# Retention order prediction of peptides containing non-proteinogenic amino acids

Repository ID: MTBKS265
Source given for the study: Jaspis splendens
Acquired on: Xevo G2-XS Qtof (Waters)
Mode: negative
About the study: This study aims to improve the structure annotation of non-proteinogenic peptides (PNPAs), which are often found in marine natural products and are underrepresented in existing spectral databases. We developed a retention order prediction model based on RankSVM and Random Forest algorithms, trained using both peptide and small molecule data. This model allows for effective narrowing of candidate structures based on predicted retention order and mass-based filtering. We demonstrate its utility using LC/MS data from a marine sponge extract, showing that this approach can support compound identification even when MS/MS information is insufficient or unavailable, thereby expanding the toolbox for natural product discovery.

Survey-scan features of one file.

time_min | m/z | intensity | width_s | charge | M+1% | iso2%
11.32 | 297.732 | 3.1e2 | 0 | - | - | -
11.33 | 184.867 | 3.1e2 | 1 | - | - | -
11.33 | 199.848 | 2.7e2 | 1 | - | - | -
11.33 | 234.822 | 5.9e2 | 2 | - | - | -
11.33 | 176.843 | 3.2e2 | 1 | - | - | -
11.33 | 195.812 | 3.4e2 | 1 | - | - | -
11.34 | 145.928 | 4.1e2 | 2 | - | - | -
11.34 | 178.998 | 4.0e2 | 2 | - | - | -
11.34 | 277.181 | 3.8e2 | 1 | - | - | -
11.34 | 199.853 | 4.5e2 | 1 | - | - | -
11.34 | 102.930 | 3.6e2 | 2 | - | - | -
11.34 | 106.044 | 4.3e2 | 2 | - | - | -
11.34 | 228.858 | 5.1e2 | 1 | - | - | -
11.34 | 377.277 | 4.1e2 | 2 | - | - | -
11.35 | 125.931 | 2.7e2 | 1 | - | - | -
11.35 | 112.984 | 4.2e2 | 2 | - | - | -
11.35 | 102.936 | 4.4e2 | 1 | - | - | -
11.35 | 637.153 | 4.1e2 | 1 | - | - | -
11.35 | 201.862 | 5.7e2 | 1 | - | - | -
11.35 | 178.841 | 3.7e2 | 3 | - | - | -
11.35 | 184.870 | 3.6e2 | 2 | - | - | -
11.36 | 179.001 | 5.1e2 | 1 | - | - | -
11.36 | 277.181 | 4.7e2 | 1 | - | - | -
11.36 | 197.811 | 3.3e2 | 2 | - | - | -
11.36 | 202.865 | 3.4e2 | 1 | - | - | -
11.36 | 713.186 | 3.1e2 | 2 | 1 | 71 | 81
11.36 | 197.804 | 4.5e2 | 1 | - | - | -
11.36 | 236.813 | 2.7e2 | 1 | - | - | -
11.36 | 176.841 | 2.9e2 | 1 | - | - | -
11.37 | 201.858 | 6.1e2 | 1 | - | - | -
11.37 | 102.932 | 4.8e2 | 2 | - | - | -
11.37 | 228.854 | 4.1e2 | 1 | - | - | -
11.37 | 277.187 | 3.3e2 | 1 | - | - | -
11.37 | 234.819 | 5.1e2 | 1 | - | - | -
11.37 | 102.940 | 3.1e2 | 2 | - | - | -
11.38 | 377.270 | 3.5e2 | 2 | - | - | -
11.38 | 925.225 | 2.7e2 | 0 | - | - | -
11.38 | 228.859 | 5.4e2 | 1 | - | - | -
11.38 | 178.998 | 4.6e2 | 2 | - | - | -
11.39 | 637.163 | 3.1e2 | 3 | - | - | -
